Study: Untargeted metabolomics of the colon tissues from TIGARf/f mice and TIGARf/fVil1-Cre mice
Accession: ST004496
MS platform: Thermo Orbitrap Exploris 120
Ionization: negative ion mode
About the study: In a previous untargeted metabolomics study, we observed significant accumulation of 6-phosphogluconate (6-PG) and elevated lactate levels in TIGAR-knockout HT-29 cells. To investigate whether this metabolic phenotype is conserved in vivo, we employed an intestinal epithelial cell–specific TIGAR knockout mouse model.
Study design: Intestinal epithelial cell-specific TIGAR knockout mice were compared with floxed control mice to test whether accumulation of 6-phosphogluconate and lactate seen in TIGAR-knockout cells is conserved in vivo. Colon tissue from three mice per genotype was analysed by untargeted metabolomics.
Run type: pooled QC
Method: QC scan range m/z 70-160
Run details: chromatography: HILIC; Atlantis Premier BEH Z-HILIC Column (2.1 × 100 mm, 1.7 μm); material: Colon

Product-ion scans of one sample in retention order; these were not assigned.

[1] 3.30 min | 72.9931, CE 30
+++ (over 25%): m/z 72.993 73.030

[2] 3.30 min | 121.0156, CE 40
+++ (over 25%): m/z 121.016
++ (5 to 25%): m/z 61.989 66.010 93.021 94.018 94.024
+ (up to 5%): m/z 58.073

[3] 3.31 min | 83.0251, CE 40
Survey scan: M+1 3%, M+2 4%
+++ (over 25%): m/z 83.025
+ (up to 5%): m/z 63.691 68.002

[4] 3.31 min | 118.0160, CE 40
+++ (over 25%): m/z 90.010 118.016
++ (5 to 25%): m/z 66.010 100.926
+ (up to 5%): m/z 66.945 89.912 106.043

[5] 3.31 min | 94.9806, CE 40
+++ (over 25%): m/z 76.970 94.981

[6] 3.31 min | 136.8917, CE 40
+++ (over 25%): m/z 136.892
++ (5 to 25%): m/z 66.010 93.035 108.087

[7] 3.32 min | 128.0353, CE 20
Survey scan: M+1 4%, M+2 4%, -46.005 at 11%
+++ (over 25%): m/z 128.035
+ (up to 5%): m/z 65.068 77.589 99.581

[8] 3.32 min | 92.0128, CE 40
+++ (over 25%): m/z 65.015 66.010
++ (5 to 25%): m/z 69.085 81.897

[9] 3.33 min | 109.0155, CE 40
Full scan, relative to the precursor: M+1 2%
+++ (over 25%): m/z 109.016
++ (5 to 25%): m/z 58.463 59.836 62.523 66.010 85.452

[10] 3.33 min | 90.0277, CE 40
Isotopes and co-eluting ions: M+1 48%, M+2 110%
+++ (over 25%): m/z 90.028
++ (5 to 25%): m/z 54.469

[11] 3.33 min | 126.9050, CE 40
+++ (over 25%): m/z 126.905
++ (5 to 25%): m/z 59.014
+ (up to 5%): m/z 92.914

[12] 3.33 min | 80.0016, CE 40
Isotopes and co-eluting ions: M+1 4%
+++ (over 25%): m/z 80.002
+ (up to 5%): m/z 79.957

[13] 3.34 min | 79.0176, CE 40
+++ (over 25%): m/z 79.018
++ (5 to 25%): m/z 57.572 59.801 63.676

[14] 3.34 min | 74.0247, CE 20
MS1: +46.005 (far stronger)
+++ (over 25%): m/z 74.025
+ (up to 5%): m/z 59.415 67.844

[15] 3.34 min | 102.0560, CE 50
+++ (over 25%): m/z 57.794 61.988 102.056

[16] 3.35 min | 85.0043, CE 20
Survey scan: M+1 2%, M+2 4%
+++ (over 25%): m/z 70.211 78.530

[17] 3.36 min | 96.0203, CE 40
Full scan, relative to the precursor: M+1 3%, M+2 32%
+++ (over 25%): m/z 96.020

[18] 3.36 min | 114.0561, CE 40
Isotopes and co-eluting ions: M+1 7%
+++ (over 25%): m/z 114.056
++ (5 to 25%): m/z 59.367 61.269 73.867

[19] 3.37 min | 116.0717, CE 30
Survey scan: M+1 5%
+++ (over 25%): m/z 116.072
++ (5 to 25%): m/z 99.926

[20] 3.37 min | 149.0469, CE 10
+++ (over 25%): m/z 61.988 63.993 149.047

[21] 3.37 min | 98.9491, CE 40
+++ (over 25%): m/z 98.949
++ (5 to 25%): m/z 59.014
+ (up to 5%): m/z 58.503

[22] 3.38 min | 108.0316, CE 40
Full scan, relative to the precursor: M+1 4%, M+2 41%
+++ (over 25%): m/z 66.010 108.032
++ (5 to 25%): m/z 59.868

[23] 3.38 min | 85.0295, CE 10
+++ (over 25%): m/z 57.994 85.030

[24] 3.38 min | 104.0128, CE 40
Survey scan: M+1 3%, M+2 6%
+++ (over 25%): m/z 104.013
++ (5 to 25%): m/z 51.361

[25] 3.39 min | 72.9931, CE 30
+++ (over 25%): m/z 72.993 73.029
+ (up to 5%): m/z 73.477

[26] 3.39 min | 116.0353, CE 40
+++ (over 25%): m/z 51.074 98.025 99.926

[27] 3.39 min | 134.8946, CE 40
+++ (over 25%): m/z 66.010 134.895
++ (5 to 25%): m/z 92.026 93.020 108.032
+ (up to 5%): m/z 99.926

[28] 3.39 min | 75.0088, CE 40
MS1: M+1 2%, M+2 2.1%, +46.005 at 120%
+++ (over 25%): m/z 75.009
++ (5 to 25%): m/z 51.015

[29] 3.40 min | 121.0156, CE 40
+++ (over 25%): m/z 121.016
++ (5 to 25%): m/z 61.989 94.018 94.024
+ (up to 5%): m/z 66.010 91.941 93.020

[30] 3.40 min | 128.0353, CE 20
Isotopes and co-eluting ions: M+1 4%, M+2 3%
+++ (over 25%): m/z 128.035
+ (up to 5%): m/z 69.771

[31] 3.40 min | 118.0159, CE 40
+++ (over 25%): m/z 90.010 118.016
++ (5 to 25%): m/z 66.010 100.926

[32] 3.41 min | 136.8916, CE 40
+++ (over 25%): m/z 136.892
++ (5 to 25%): m/z 68.099 93.035

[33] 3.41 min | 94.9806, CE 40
+++ (over 25%): m/z 76.970 94.981

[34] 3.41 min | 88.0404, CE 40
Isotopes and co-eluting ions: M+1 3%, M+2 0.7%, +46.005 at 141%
+++ (over 25%): m/z 88.040
+ (up to 5%): m/z 59.142 67.107 77.561

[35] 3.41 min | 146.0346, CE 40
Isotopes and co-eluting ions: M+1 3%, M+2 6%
+++ (over 25%): m/z 61.988
++ (5 to 25%): m/z 66.010 118.016 119.024 146.036
+ (up to 5%): m/z 92.013

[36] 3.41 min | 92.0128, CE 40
+++ (over 25%): m/z 65.014 66.010
++ (5 to 25%): m/z 70.070

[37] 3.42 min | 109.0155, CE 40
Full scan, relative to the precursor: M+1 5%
+++ (over 25%): m/z 109.015
++ (5 to 25%): m/z 55.667 66.010 84.331 100.473

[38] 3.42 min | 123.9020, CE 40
+++ (over 25%): m/z 123.902
++ (5 to 25%): m/z 59.014 79.957

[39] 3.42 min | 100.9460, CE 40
+++ (over 25%): m/z 100.946
++ (5 to 25%): m/z 51.111 58.466 67.194

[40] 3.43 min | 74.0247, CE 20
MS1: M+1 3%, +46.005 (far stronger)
+++ (over 25%): m/z 74.025
+ (up to 5%): m/z 62.772

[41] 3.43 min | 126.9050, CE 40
+++ (over 25%): m/z 126.905
++ (5 to 25%): m/z 59.014

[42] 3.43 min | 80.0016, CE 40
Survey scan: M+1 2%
+++ (over 25%): m/z 80.002
+ (up to 5%): m/z 54.466 67.249

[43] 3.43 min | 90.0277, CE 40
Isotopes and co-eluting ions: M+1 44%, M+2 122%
+++ (over 25%): m/z 54.171 64.601 83.485 90.028

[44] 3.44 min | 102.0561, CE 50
+++ (over 25%): m/z 51.869 55.745 61.989

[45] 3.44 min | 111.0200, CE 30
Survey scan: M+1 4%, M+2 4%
+++ (over 25%): m/z 111.020
++ (5 to 25%): m/z 57.794 65.594 69.207 69.607 104.825

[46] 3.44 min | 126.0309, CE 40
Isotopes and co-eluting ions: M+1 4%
+++ (over 25%): m/z 126.031
++ (5 to 25%): m/z 55.030

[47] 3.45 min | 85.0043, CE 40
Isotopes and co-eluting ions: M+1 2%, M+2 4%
+++ (over 25%): m/z 56.673 64.412 78.464

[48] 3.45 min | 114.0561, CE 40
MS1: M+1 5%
+++ (over 25%): m/z 114.056
++ (5 to 25%): m/z 51.620 54.637 66.517 82.397 97.077

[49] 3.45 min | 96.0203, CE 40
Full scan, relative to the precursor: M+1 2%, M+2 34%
+++ (over 25%): m/z 96.020
+ (up to 5%): m/z 69.009 92.049 92.927

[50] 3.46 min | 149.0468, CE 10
+++ (over 25%): m/z 61.989 63.993 149.047
++ (5 to 25%): m/z 59.014 59.927

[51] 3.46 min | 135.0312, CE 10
+++ (over 25%): m/z 108.032 135.031
